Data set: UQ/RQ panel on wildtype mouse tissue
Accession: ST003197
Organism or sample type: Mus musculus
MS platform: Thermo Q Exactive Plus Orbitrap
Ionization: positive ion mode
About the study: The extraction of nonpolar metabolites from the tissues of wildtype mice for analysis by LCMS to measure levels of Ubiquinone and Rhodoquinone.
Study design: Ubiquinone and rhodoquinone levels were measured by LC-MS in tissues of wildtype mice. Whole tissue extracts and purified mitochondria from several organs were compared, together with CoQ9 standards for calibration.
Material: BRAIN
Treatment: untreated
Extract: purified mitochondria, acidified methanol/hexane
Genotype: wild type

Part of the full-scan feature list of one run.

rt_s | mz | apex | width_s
32 | 830.281 | 4.7e4 | 1
32 | 677.127 | 1.1e5 | 2
32 | 755.344 | 9.7e4 | 1
32 | 957.620 | 8.6e4 | 1
32 | 984.640 | 8.4e4 | 1
32 | 645.100 | 7.8e4 | 1
32 | 643.102 | 6.9e4 | 1
32 | 797.218 | 6.1e4 | 1
32 | 803.240 | 5.9e4 | 0
32 | 757.337 | 5.2e4 | 1
32 | 866.277 | 4.6e4 | 2
32 | 916.218 | 3.0e4 | 2
32 | 762.247 | 2.6e4 | 2
32 | 780.551 | 1.1e5 | 1
32 | 935.352 | 1.0e5 | 1
32 | 864.275 | 9.4e4 | 2
32 | 732.273 | 5.0e4 | 1
32 | 939.346 | 4.6e4 | 1
32 | 747.127 | 3.6e4 | 2
32 | 833.580 | 3.5e4 | 2
32 | 980.610 | 3.4e4 | 1
32 | 830.568 | 3.1e4 | 1
32 | 919.293 | 2.6e4 | 1
32 | 607.126 | 2.6e4 | 1
32 | 982.621 | 2.5e4 | 1
32 | 663.996 | 2.4e4 | 2
33 | 661.161 | 8.4e4 | 2
33 | 858.517 | 7.5e4 | 2
33 | 643.232 | 6.8e4 | 1
33 | 649.146 | 6.4e4 | 1
33 | 629.247 | 6.1e4 | 1
33 | 647.183 | 5.2e4 | 1
33 | 752.285 | 4.4e4 | 1
33 | 917.319 | 3.5e4 | 1
33 | 612.049 | 3.1e4 | 2
33 | 750.292 | 3.1e4 | 1
33 | 751.054 | 3.0e4 | 1
33 | 967.309 | 2.5e4 | 2
33 | 685.138 | 6.8e4 | 1
33 | 741.101 | 6.1e4 | 1
